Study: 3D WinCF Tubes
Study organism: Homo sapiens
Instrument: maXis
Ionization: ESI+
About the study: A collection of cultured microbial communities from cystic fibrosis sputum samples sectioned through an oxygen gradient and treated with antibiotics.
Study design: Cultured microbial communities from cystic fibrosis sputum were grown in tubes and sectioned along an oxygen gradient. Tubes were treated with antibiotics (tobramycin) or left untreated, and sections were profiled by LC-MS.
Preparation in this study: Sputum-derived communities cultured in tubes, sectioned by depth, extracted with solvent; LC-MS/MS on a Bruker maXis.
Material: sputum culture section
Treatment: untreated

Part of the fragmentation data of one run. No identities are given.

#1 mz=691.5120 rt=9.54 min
(109.1042,13)
(123.1177,13)
(138.0597,18)
(184.0737,24)
(185.0534,12)
(231.1490,12)
(280.2628,12)
(309.9781,12)
(353.2294,17)
(387.2503,11)
(546.3619,15)
(547.4702,50)
(548.4753,48)
(552.5489,13)
(613.3834,12)
(687.4982,11)
(688.4735,20)
(688.6575,16)
(689.4164,19)
(689.4968,18)
(689.6441,12)
(691.5117,100)

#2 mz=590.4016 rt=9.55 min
(89.0563,15)
(93.0646,16)
(153.0592,17)
(166.0897,19)
(184.0704,17)
(210.0768,17)
(212.0464,18)
(213.1914,22)
(221.1092,17)
(235.0622,19)
(265.0017,21)
(278.1721,16)
(305.0976,16)
(384.3415,15)
(423.3170,21)
(478.2830,19)
(480.2716,18)
(587.3960,23)
(587.5536,26)
(588.4040,35)
(588.5473,28)
(590.4048,100)

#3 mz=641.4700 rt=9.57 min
(101.0707,14)
(219.1215,11)
(223.0936,19)
(228.1394,11)
(234.1478,54)
(235.1519,19)
(246.1506,15)
(256.1327,16)
(262.1459,52)
(274.1433,21)
(275.1404,11)
(280.1527,100)
(281.1562,26)
(283.1153,14)
(285.1259,13)
(302.1367,22)
(320.1493,99)
(321.1591,20)
(477.3186,18)
(532.2892,18)
(584.3863,45)
(585.3993,22)

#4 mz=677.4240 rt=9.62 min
(226.0311,6)
(261.0752,5)
(279.0876,7)
(280.0857,5)
(281.0940,6)
(297.0972,8)
(393.1541,7)
(453.1715,7)
(495.2599,9)
(505.2763,18)
(506.2807,13)
(535.4745,19)
(536.4858,6)
(551.3292,9)
(565.3046,10)
(607.3891,6)
(617.4020,24)
(618.4036,13)
(663.4496,8)
(674.4453,5)
(675.4566,16)
(677.4230,100)

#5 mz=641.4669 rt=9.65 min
(101.0681,14)
(165.0893,11)
(188.1444,16)
(190.1584,12)
(205.0857,12)
(216.1353,21)
(223.0963,25)
(234.1490,46)
(235.1302,14)
(244.1338,19)
(262.1432,42)
(263.1452,12)
(274.1470,12)
(278.1389,30)
(280.1536,100)
(281.1560,13)
(298.1634,58)
(299.1698,16)
(320.1453,12)
(410.2926,19)
(477.3200,21)
(639.4254,14)

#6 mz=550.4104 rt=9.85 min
(90.9778,13)
(143.0868,13)
(147.1139,37)
(150.1439,12)
(160.1210,13)
(175.1098,23)
(193.1194,35)
(202.1225,85)
(203.0909,13)
(204.1376,14)
(220.1330,47)
(222.1182,13)
(230.1151,16)
(248.1272,100)
(248.2718,13)
(249.1280,27)
(264.2649,26)
(266.1391,32)
(312.3308,13)
(337.2439,25)
(355.2657,16)
(452.3358,13)

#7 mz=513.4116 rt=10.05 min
(80.9480,6)
(109.0995,7)
(127.1132,5)
(159.0912,5)
(161.0606,5)
(161.1009,5)
(162.9025,6)
(184.8936,6)
(219.2093,6)
(223.1087,6)
(232.1449,6)
(256.2635,5)
(259.2276,5)
(270.1161,6)
(280.3060,5)
(360.2977,6)
(388.7965,6)
(397.4003,6)
(398.3798,5)
(420.5174,5)
(453.7910,5)
(513.4126,100)

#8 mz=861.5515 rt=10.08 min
(149.0573,14)
(219.1705,12)
(415.1764,100)
(416.1807,29)
(471.2395,94)
(472.2411,30)
(527.3001,92)
(528.3037,41)
(563.2253,22)
(564.2344,11)
(581.2404,49)
(582.2388,24)
(584.3730,9)
(619.2878,18)
(637.3012,16)
(638.3069,11)
(675.3540,25)
(676.3518,11)
(693.3597,10)
(731.4200,20)
(859.5331,16)
(861.5555,18)

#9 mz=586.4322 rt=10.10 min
(139.0741,15)
(149.0647,20)
(154.0592,13)
(167.0694,18)
(177.0515,13)
(181.0476,40)
(185.0783,21)
(193.0483,14)
(194.0472,12)
(195.0601,16)
(207.0690,24)
(209.0813,36)
(211.0562,21)
(213.0757,100)
(249.1546,12)
(253.0702,61)
(267.1286,12)
(285.1285,13)
(310.1354,25)
(399.2653,13)
(545.3572,14)
(583.9057,12)

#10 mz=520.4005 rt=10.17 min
(91.0560,12)
(102.0695,14)
(116.0788,13)
(124.0901,15)
(133.0970,22)
(136.0836,13)
(149.0987,13)
(163.1103,13)
(190.1242,38)
(191.1077,40)
(192.1292,13)
(198.0040,13)
(237.1145,12)
(250.1430,100)
(251.1425,20)
(260.1248,17)
(278.1374,33)
(296.1501,21)
(319.2299,13)
(408.2757,24)
(517.3965,16)
(520.3962,51)

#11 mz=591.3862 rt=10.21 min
(52.0419,16)
(147.0390,15)
(151.0073,15)
(193.0494,29)
(211.0598,43)
(213.0723,38)
(307.1169,15)
(308.1533,16)
(310.3112,19)
(335.2203,25)
(368.1697,21)
(418.2356,21)
(419.2374,18)
(420.2424,18)
(479.2625,26)
(480.2667,27)
(481.2786,22)
(531.3710,27)
(545.3519,25)
(589.4121,22)
(589.5432,21)
(591.3870,100)

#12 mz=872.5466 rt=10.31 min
(101.0655,9)
(124.0829,9)
(137.0986,9)
(159.1036,10)
(184.0716,29)
(210.1656,9)
(263.0500,14)
(279.1420,9)
(293.1704,11)
(302.6746,9)
(308.2578,11)
(344.1884,10)
(366.1735,10)
(448.2601,9)
(468.2726,9)
(492.2925,10)
(651.5270,10)
(687.6102,10)
(791.5722,9)
(810.5869,12)
(813.5470,12)
(872.5491,100)

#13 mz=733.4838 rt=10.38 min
(155.0946,23)
(164.0127,21)
(171.0630,25)
(184.0737,62)
(185.0824,27)
(189.1699,25)
(214.2487,22)
(215.0788,22)
(355.2814,36)
(422.4192,25)
(531.3582,22)
(561.3354,33)
(591.4916,33)
(594.4769,22)
(597.4879,28)
(621.3538,22)
(651.4966,22)
(673.4583,23)
(695.5140,21)
(696.4928,23)
(730.5136,30)
(733.4856,100)

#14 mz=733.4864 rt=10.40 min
(164.0070,10)
(184.0701,37)
(185.0785,24)
(213.0806,10)
(242.2846,10)
(271.1984,11)
(279.0901,12)
(297.0944,16)
(299.1957,10)
(300.2413,10)
(301.2100,14)
(478.2325,10)
(519.3659,12)
(561.3420,16)
(575.5010,18)
(597.4883,20)
(673.4677,20)
(674.4558,19)
(697.1014,10)
(730.5399,10)
(731.4942,12)
(733.4799,100)

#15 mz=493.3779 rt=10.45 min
(109.0641,11)
(130.0710,12)
(153.0542,36)
(155.0058,12)
(155.0751,13)
(181.0509,39)
(207.1051,14)
(209.1068,13)
(257.2249,12)
(274.8119,11)
(309.1060,15)
(365.1749,17)
(384.2243,12)
(397.3712,11)
(405.3239,61)
(406.3339,26)
(432.5177,11)
(433.3190,100)
(434.3209,22)
(451.3356,34)
(452.3360,22)
(493.3754,18)

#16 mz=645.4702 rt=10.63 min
(97.8637,15)
(109.0995,17)
(111.0035,16)
(111.1166,14)
(181.0485,14)
(225.0826,16)
(235.0563,24)
(253.0709,20)
(277.2159,14)
(313.2810,25)
(319.2260,15)
(323.3036,18)
(389.2245,38)
(390.2246,17)
(405.1934,15)
(507.3676,15)
(517.3115,19)
(535.3215,26)
(607.4896,14)
(608.4985,20)
(627.4764,18)
(645.4692,100)

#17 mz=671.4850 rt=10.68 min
(83.0795,11)
(111.0809,13)
(113.0592,12)
(119.0829,20)
(121.1117,13)
(133.0824,11)
(221.1412,11)
(277.2521,11)
(282.2828,11)
(283.3058,11)
(333.2039,17)
(336.2319,11)
(339.3081,11)
(349.2372,15)
(361.2829,11)
(375.3354,12)
(385.3207,13)
(389.2256,16)
(625.4437,12)
(668.4458,11)
(669.5740,18)
(671.4871,100)

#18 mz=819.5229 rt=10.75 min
(176.0837,20)
(184.0719,58)
(186.0769,15)
(265.2621,11)
(283.1105,15)
(305.0989,14)
(311.2741,12)
(323.1165,32)
(324.1195,18)
(325.1306,20)
(391.2110,12)
(433.2412,11)
(576.5049,15)
(759.5063,11)
(760.4877,29)
(761.4964,24)
(762.4941,20)
(815.5734,13)
(816.5503,18)
(817.5160,14)
(817.5676,41)
(819.5265,100)

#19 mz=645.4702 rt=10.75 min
(101.0676,12)
(133.0828,12)
(138.9321,14)
(162.0941,12)
(184.0621,14)
(222.1181,15)
(264.2706,12)
(277.0307,12)
(285.2702,12)
(323.2879,16)
(331.3583,12)
(333.2004,15)
(340.2026,13)
(356.1891,11)
(373.1799,12)
(402.3535,12)
(415.2601,11)
(522.6879,12)
(607.5184,13)
(628.4708,11)
(643.6570,19)
(645.4724,100)

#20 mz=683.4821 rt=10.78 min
(85.0608,18)
(87.0377,17)
(90.9723,17)
(97.1000,20)
(132.1101,17)
(144.0770,16)
(150.0681,16)
(239.0556,19)
(284.1796,15)
(314.2231,16)
(361.0334,16)
(392.2712,22)
(398.2840,17)
(410.2747,17)
(521.3643,16)
(552.3418,19)
(575.3331,16)
(608.3948,18)
(615.4932,100)
(616.5059,76)
(643.4329,27)
(681.6183,17)

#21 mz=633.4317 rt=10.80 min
(91.0615,16)
(95.0842,18)
(109.1014,13)
(123.1195,16)
(152.1134,15)
(165.1682,15)
(209.1293,13)
(299.3187,15)
(307.1941,13)
(385.3973,16)
(394.2043,13)
(402.3369,13)
(410.2022,14)
(435.8138,13)
(521.3041,32)
(522.3124,26)
(547.4332,17)
(589.4803,13)
(601.5252,17)
(602.5300,13)
(631.4745,20)
(633.4349,100)

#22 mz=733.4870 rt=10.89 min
(184.0705,4)
(207.1002,4)
(217.0813,3)
(279.0852,19)
(280.0837,5)
(281.1018,3)
(297.0977,4)
(335.1526,3)
(354.1638,3)
(409.2152,3)
(561.3311,4)
(575.5046,4)
(621.3583,6)
(673.4662,8)
(674.4725,10)
(675.4676,5)
(691.4283,3)
(695.4702,4)
(729.4423,3)
(730.5220,8)
(731.5206,8)
(733.4856,100)

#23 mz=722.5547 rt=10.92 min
(169.0498,13)
(184.0726,21)
(193.0448,11)
(217.1508,11)
(245.1335,11)
(246.1470,28)
(267.0925,12)
(299.3120,13)
(310.8531,11)
(316.1185,18)
(318.1342,14)
(447.2423,11)
(522.3512,11)
(542.4901,21)
(543.4919,14)
(548.9276,11)
(577.5040,14)
(605.5508,26)
(606.5508,16)
(666.4970,29)
(720.6582,14)
(722.5507,100)

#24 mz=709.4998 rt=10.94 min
(114.0635,13)
(120.9641,49)
(164.0069,96)
(175.1301,14)
(230.1202,14)
(279.0914,29)
(322.1247,15)
(324.2975,22)
(383.1884,15)
(549.4868,57)
(571.4723,60)
(572.4669,33)
(572.5007,21)
(607.4040,14)
(641.5129,100)
(642.5159,39)
(643.5261,22)
(645.5089,14)
(669.4482,45)
(670.4400,14)
(706.5202,37)
(707.5436,22)

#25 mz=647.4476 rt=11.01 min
(93.0623,6)
(149.0555,9)
(165.1681,6)
(193.0504,10)
(211.0594,23)
(212.0695,10)
(219.0559,8)
(229.0694,9)
(282.2815,7)
(286.1421,13)
(288.1509,7)
(304.1518,9)
(318.1784,7)
(326.6737,6)
(350.1515,8)
(371.2116,6)
(423.1934,6)
(434.2909,8)
(535.3337,14)
(536.3196,14)
(587.4240,7)
(647.4474,100)

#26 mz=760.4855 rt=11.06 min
(87.0396,9)
(124.0854,10)
(181.0455,10)
(181.0830,10)
(184.0732,87)
(185.0728,15)
(185.9916,15)
(233.1998,10)
(242.2721,9)
(293.2078,12)
(297.0977,9)
(309.1344,10)
(327.2360,15)
(345.2291,11)
(413.2029,22)
(424.3329,10)
(452.7832,11)
(557.4835,10)
(601.5350,16)
(641.5171,13)
(689.6196,9)
(760.4848,100)

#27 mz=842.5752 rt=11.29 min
(124.0922,10)
(159.0887,9)
(177.0954,9)
(187.0869,9)
(217.1099,10)
(294.9365,8)
(300.1653,9)
(309.1304,11)
(318.1803,11)
(326.1535,9)
(346.1693,13)
(346.2068,8)
(347.1719,23)
(348.1646,9)
(364.1743,10)
(365.1731,18)
(460.8392,8)
(477.3110,11)
(782.5574,14)
(783.5539,9)
(839.6978,10)
(842.5715,100)

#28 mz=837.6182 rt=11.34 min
(156.1186,14)
(166.1046,15)
(175.1271,13)
(181.1177,16)
(258.1624,15)
(277.1064,14)
(296.1232,23)
(300.1609,15)
(300.1963,16)
(301.1664,16)
(318.1724,32)
(346.1660,100)
(347.1703,28)
(348.1864,19)
(364.1761,95)
(365.1819,25)
(476.2979,18)
(782.5807,17)
(833.5444,24)
(833.5885,16)
(834.5388,21)
(835.6613,18)

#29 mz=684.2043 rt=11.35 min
(221.0856,50)
(222.0811,11)
(225.0754,37)
(239.0958,31)
(241.0943,13)
(281.0520,15)
(295.1057,12)
(299.0613,22)
(341.0212,17)
(343.0211,14)
(355.0727,68)
(355.2402,11)
(356.0755,27)
(357.0757,18)
(359.0337,26)
(415.0339,12)
(429.0886,100)
(430.0908,51)
(431.0883,36)
(474.9983,16)
(615.4927,16)
(684.2087,49)

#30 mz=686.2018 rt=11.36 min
(147.0633,33)
(149.0435,26)
(207.0316,24)
(221.0838,55)
(223.0692,24)
(225.0413,44)
(225.0749,28)
(239.0972,48)
(240.0975,21)
(281.0509,32)
(299.0609,22)
(341.0171,33)
(355.0701,100)
(356.0701,27)
(357.0698,29)
(359.0291,74)
(360.0287,37)
(429.0894,88)
(430.0887,37)
(431.0849,28)
(549.4879,64)
(615.4979,19)

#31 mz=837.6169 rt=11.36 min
(173.0977,9)
(186.1228,8)
(216.9215,27)
(249.1085,14)
(277.1101,19)
(300.1628,12)
(318.1686,22)
(328.1511,15)
(329.1566,11)
(341.6779,11)
(346.1639,100)
(347.1687,20)
(364.1300,11)
(364.1742,63)
(365.1779,15)
(366.1965,11)
(430.3081,8)
(476.3001,20)
(661.4653,9)
(778.6040,9)
(833.5750,10)
(834.5938,22)

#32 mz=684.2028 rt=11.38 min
(147.0644,34)
(153.8642,17)
(221.0836,38)
(222.0817,17)
(225.0779,54)
(239.0961,30)
(243.0856,23)
(281.0510,47)
(341.0172,24)
(355.0681,89)
(355.2147,20)
(356.0708,26)
(357.0757,18)
(358.0687,17)
(359.0295,36)
(360.0303,23)
(416.0306,17)
(429.0890,100)
(430.0915,85)
(431.0874,52)
(615.4991,27)
(684.2100,39)

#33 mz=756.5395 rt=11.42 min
(87.0415,3)
(118.1191,3)
(179.9789,5)
(184.0730,7)
(184.1132,4)
(208.0729,3)
(225.0767,5)
(275.1453,5)
(294.1585,3)
(302.1325,3)
(312.0249,3)
(320.1506,22)
(321.1511,8)
(322.1532,5)
(327.2265,3)
(584.3851,6)
(613.2789,3)
(641.5117,4)
(644.4085,6)
(696.5101,6)
(697.5164,7)
(756.5359,100)

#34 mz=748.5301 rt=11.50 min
(141.1718,10)
(184.0747,23)
(228.1400,12)
(251.0897,18)
(256.1344,20)
(274.1440,15)
(286.8706,10)
(292.1519,17)
(302.1398,35)
(320.1492,100)
(321.1533,31)
(322.1700,10)
(338.1597,27)
(450.2829,13)
(562.4093,14)
(605.5502,18)
(666.5500,15)
(688.5038,27)
(744.5334,11)
(745.5363,11)
(746.5886,11)
(748.5367,69)

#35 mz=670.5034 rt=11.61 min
(87.0408,5)
(121.0660,5)
(177.0877,5)
(177.1168,5)
(193.1252,6)
(204.1348,7)
(239.0948,6)
(240.1516,6)
(265.2788,6)
(284.2674,7)
(333.1958,5)
(334.1226,12)
(335.1436,5)
(337.2341,5)
(446.2501,16)
(447.2654,10)
(454.1431,5)
(526.7000,6)
(558.3792,24)
(558.5288,5)
(559.3784,17)
(670.5003,100)

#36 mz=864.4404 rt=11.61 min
(130.0959,18)
(133.0878,16)
(232.8908,21)
(252.8692,17)
(301.1864,16)
(389.2518,17)
(429.2582,22)
(481.2981,16)
(562.0752,16)
(637.3230,16)
(645.7617,17)
(714.6103,17)
(725.5452,21)
(732.5985,18)
(734.4465,18)
(794.4413,22)
(806.7537,16)
(825.5568,17)
(861.5694,36)
(862.5737,30)
(862.6972,21)
(864.4370,100)

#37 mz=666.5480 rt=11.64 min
(109.1411,16)
(121.0627,29)
(150.0896,20)
(174.1229,32)
(204.1383,89)
(204.1615,17)
(205.1390,25)
(206.9420,13)
(248.1275,41)
(250.1420,14)
(266.1416,13)
(276.0755,16)
(276.1227,100)
(277.1266,29)
(294.1340,35)
(311.2975,23)
(365.2314,18)
(523.4738,15)
(524.4699,14)
(558.3764,46)
(663.5087,22)
(663.6092,14)

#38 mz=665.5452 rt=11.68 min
(73.9908,11)
(113.1291,12)
(121.0639,13)
(135.0756,12)
(147.1193,10)
(173.1129,11)
(174.1265,20)
(176.1418,13)
(177.1275,20)
(202.1227,20)
(204.1396,80)
(232.1450,11)
(233.1821,14)
(248.1333,12)
(276.1230,100)
(276.8356,12)
(277.1268,53)
(277.1626,12)
(278.1283,14)
(294.1297,23)
(295.1368,13)
(523.4669,13)

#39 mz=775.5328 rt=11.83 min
(102.0553,13)
(109.0995,13)
(111.0853,12)
(157.1228,14)
(175.0959,14)
(184.0706,21)
(186.1447,12)
(224.0391,13)
(267.0888,13)
(267.2130,13)
(279.1192,24)
(307.1110,16)
(308.2478,12)
(309.0880,16)
(337.2428,13)
(339.1511,13)
(417.2383,12)
(615.5066,15)
(693.9875,15)
(773.5492,22)
(773.5942,20)
(775.5348,100)

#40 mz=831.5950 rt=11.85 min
(113.1311,14)
(142.1204,13)
(149.1321,16)
(166.0996,13)
(184.0695,18)
(253.0774,16)
(268.0957,15)
(307.0767,13)
(308.0833,13)
(354.9554,13)
(447.3347,15)
(655.4653,13)
(658.5175,14)
(663.4800,17)
(701.5013,15)
(721.4750,15)
(760.5187,16)
(761.5006,16)
(762.4838,14)
(827.6002,20)
(829.6105,18)
(831.5908,100)

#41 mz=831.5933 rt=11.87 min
(108.0780,10)
(109.1014,13)
(120.9870,11)
(157.1238,11)
(184.0733,12)
(208.0985,11)
(261.1702,11)
(265.0624,11)
(286.1090,12)
(309.1343,11)
(362.3225,14)
(413.2112,12)
(421.8958,21)
(439.2317,11)
(517.4103,10)
(540.3447,10)
(646.5080,12)
(760.4933,24)
(764.2513,10)
(827.5942,11)
(829.5662,13)
(831.5938,100)

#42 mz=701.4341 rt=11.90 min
(98.9800,9)
(142.0518,9)
(147.0252,8)
(153.0492,8)
(155.0156,8)
(161.1161,9)
(181.0485,10)
(184.0722,27)
(201.8716,8)
(205.1072,8)
(228.1521,9)
(319.2935,9)
(348.1908,9)
(389.2946,8)
(410.0297,8)
(631.4839,16)
(645.3654,100)
(646.3701,25)
(646.5026,8)
(647.3768,18)
(699.4900,9)
(699.7131,8)

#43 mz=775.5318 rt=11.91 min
(167.1364,7)
(173.1154,7)
(184.0710,11)
(185.9954,8)
(186.0822,7)
(200.1185,7)
(219.0710,7)
(263.0890,8)
(265.0789,7)
(267.0904,19)
(276.1281,7)
(285.2130,7)
(286.1068,8)
(294.1296,7)
(305.2603,7)
(308.0766,7)
(481.3455,7)
(511.3021,7)
(663.5215,8)
(709.5170,7)
(772.6169,8)
(775.5319,100)

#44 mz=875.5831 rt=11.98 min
(185.1096,19)
(197.1288,18)
(249.1489,13)
(259.0927,22)
(283.6937,16)
(299.1913,14)
(305.1069,15)
(319.2040,14)
(320.8683,15)
(323.1101,24)
(324.1183,21)
(349.1254,14)
(379.1721,12)
(380.1797,12)
(475.8607,16)
(734.4752,12)
(811.6199,12)
(831.0121,17)
(872.4963,14)
(872.6099,48)
(873.6216,45)
(875.5827,100)

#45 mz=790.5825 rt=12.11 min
(105.0675,8)
(114.0867,9)
(131.0611,7)
(137.8726,7)
(150.1656,8)
(184.0724,100)
(235.1743,8)
(347.1526,8)
(488.3010,9)
(518.5327,8)
(524.4113,9)
(549.4912,12)
(657.5079,10)
(670.9255,7)
(683.8443,7)
(732.1453,7)
(734.4653,15)
(735.4862,8)
(746.8760,9)
(787.5916,16)
(788.7015,18)
(790.5799,38)

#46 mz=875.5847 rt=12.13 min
(85.0993,10)
(124.0875,10)
(250.1415,8)
(305.0961,18)
(306.1113,8)
(323.1147,32)
(324.1210,10)
(377.2105,9)
(380.1896,8)
(435.2286,9)
(700.4743,8)
(703.4395,9)
(734.4646,9)
(760.4886,15)
(761.6154,8)
(808.5908,8)
(810.5983,12)
(815.5627,21)
(872.6177,46)
(873.6237,31)
(873.7455,8)
(875.5858,100)

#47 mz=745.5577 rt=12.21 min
(110.0714,19)
(135.0004,16)
(177.1166,14)
(184.0718,20)
(308.2966,12)
(335.1870,13)
(339.2902,16)
(341.0428,14)
(417.1733,16)
(446.3141,15)
(478.3324,13)
(562.0606,14)
(604.5283,15)
(605.5571,19)
(606.5310,13)
(607.5507,12)
(616.5278,12)
(620.9980,12)
(643.0010,12)
(742.5284,12)
(742.6561,12)
(745.5642,100)

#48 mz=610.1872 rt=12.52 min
(81.0681,13)
(147.0651,36)
(149.0455,32)
(221.0845,65)
(222.0831,21)
(225.0418,11)
(239.0969,48)
(240.1024,11)
(266.9960,24)
(267.9995,14)
(269.0013,15)
(281.0493,42)
(282.0573,13)
(285.0110,51)
(299.0606,64)
(310.3076,12)
(355.0726,100)
(356.0693,34)
(357.0735,25)
(400.9920,20)
(415.0369,20)
(419.0023,11)

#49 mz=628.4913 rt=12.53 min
(137.1341,8)
(146.9870,6)
(147.0184,8)
(189.1624,6)
(190.0630,7)
(226.9532,11)
(230.0604,6)
(233.0278,6)
(264.2518,7)
(314.2632,9)
(316.3317,7)
(342.3187,6)
(342.8780,7)
(388.9976,6)
(401.1632,7)
(458.3220,6)
(560.5056,100)
(561.5069,55)
(561.5974,10)
(562.5083,17)
(563.5240,6)
(564.8224,6)

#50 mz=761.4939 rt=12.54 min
(90.9727,18)
(101.0685,35)
(158.9601,30)
(184.0741,100)
(185.9906,21)
(191.0125,20)
(193.1256,18)
(233.0217,18)
(309.3174,20)
(336.2150,21)
(356.9370,19)
(377.2973,22)
(413.2143,19)
(555.7786,18)
(560.5034,25)
(599.5792,20)
(617.3392,18)
(618.9009,22)
(662.7710,17)
(718.4375,18)
(759.5858,20)
(761.4905,57)

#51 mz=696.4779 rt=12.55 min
(132.0743,6)
(162.0537,6)
(209.0824,5)
(225.0729,5)
(253.0810,5)
(266.9727,5)
(271.0777,5)
(288.2462,6)
(311.2996,6)
(369.1282,5)
(397.8089,5)
(401.2499,6)
(492.8846,6)
(519.3667,6)
(559.4812,6)
(560.5038,100)
(561.5062,42)
(562.5056,8)
(564.4245,6)
(639.4709,5)
(694.3184,5)
(694.6229,19)

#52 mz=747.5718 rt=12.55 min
(87.1047,14)
(168.0733,11)
(184.0723,33)
(205.8910,13)
(206.8886,13)
(207.1279,10)
(210.0824,14)
(242.0653,12)
(301.3485,13)
(312.0077,11)
(328.8231,11)
(339.2847,17)
(412.1944,11)
(470.1422,11)
(506.3387,12)
(560.4992,23)
(561.5485,13)
(602.5215,15)
(605.5517,13)
(606.5521,16)
(745.5588,54)
(747.5712,100)

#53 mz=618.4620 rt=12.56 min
(116.9930,8)
(162.9965,8)
(167.0081,8)
(169.0541,10)
(193.1970,9)
(243.9336,8)
(303.0729,8)
(314.2802,8)
(359.0614,8)
(376.1544,9)
(376.9452,10)
(385.2576,8)
(423.1880,10)
(513.4715,10)
(557.4518,9)
(559.5000,10)
(560.5024,100)
(561.5030,43)
(561.5760,9)
(615.5857,23)
(616.1926,8)
(616.5808,25)

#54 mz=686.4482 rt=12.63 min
(151.0510,8)
(158.0895,10)
(200.9712,8)
(211.2041,8)
(233.0236,14)
(237.2179,9)
(239.0537,11)
(239.2399,9)
(241.0669,11)
(242.0739,8)
(283.2787,9)
(295.2740,10)
(309.1971,10)
(382.9968,9)
(449.4467,9)
(549.4880,20)
(560.5001,100)
(561.5051,35)
(562.5042,9)
(620.9965,9)
(643.4936,9)
(684.5942,15)

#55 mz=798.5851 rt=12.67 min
(87.0396,15)
(184.0827,22)
(190.0186,14)
(194.9990,11)
(242.9194,12)
(253.0719,29)
(256.1416,12)
(258.0860,13)
(325.1095,11)
(467.1420,11)
(560.5031,20)
(562.5142,13)
(606.4795,11)
(659.5740,10)
(734.4775,19)
(737.5125,18)
(742.5633,12)
(755.2932,13)
(795.5264,22)
(795.5803,12)
(796.6715,12)
(798.5828,100)

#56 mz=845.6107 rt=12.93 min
(95.0619,13)
(123.0978,12)
(148.9477,17)
(175.1344,15)
(178.0994,14)
(179.0851,13)
(180.1114,20)
(180.1508,24)
(182.0904,12)
(182.1344,13)
(184.1060,13)
(186.2151,13)
(188.1173,13)
(235.0816,13)
(264.1832,13)
(279.0854,15)
(490.4070,13)
(734.5035,13)
(783.4463,15)
(785.5867,14)
(786.6014,14)
(845.6116,100)

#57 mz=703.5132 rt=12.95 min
(149.0910,13)
(163.1411,14)
(177.1080,14)
(184.0748,90)
(185.0790,32)
(227.2342,13)
(253.0682,14)
(254.0717,16)
(280.2661,14)
(304.1639,14)
(479.2616,14)
(495.2712,22)
(551.3235,24)
(591.3839,21)
(592.4127,19)
(607.3899,20)
(639.4772,14)
(663.4584,29)
(688.8862,14)
(701.4088,31)
(701.5314,15)
(703.5145,100)

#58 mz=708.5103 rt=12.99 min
(111.0786,5)
(164.0029,6)
(175.1479,5)
(185.0725,5)
(245.2418,6)
(364.1859,6)
(439.2074,16)
(447.2917,5)
(495.2632,55)
(496.2707,9)
(532.5187,5)
(549.4957,7)
(551.3264,100)
(552.3321,29)
(553.3312,9)
(571.4600,6)
(607.3904,99)
(608.3947,51)
(639.4973,6)
(663.4529,81)
(664.4595,28)
(665.4551,19)

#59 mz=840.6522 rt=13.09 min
(82.9436,21)
(174.0896,21)
(175.0889,21)
(176.1178,25)
(177.1115,31)
(178.1221,33)
(179.1221,30)
(181.1070,38)
(184.0736,30)
(189.0851,35)
(218.1596,22)
(227.9146,23)
(233.0819,21)
(274.1526,21)
(279.0858,34)
(280.0937,40)
(297.0960,100)
(345.2512,20)
(409.2217,44)
(410.2310,35)
(660.6154,22)
(686.5081,23)

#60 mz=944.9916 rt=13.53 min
(162.0761,28)
(212.7903,34)
(248.8949,28)
(262.1221,25)
(280.9116,24)
(320.9147,42)
(337.2019,30)
(350.9144,27)
(389.2742,30)
(390.2789,31)
(535.8900,25)
(550.4930,30)
(716.6609,29)
(718.5781,30)
(721.5332,71)
(731.2520,28)
(782.6663,25)
(876.5940,24)
(894.9521,26)
(897.5528,44)
(902.9865,29)
(944.9987,100)
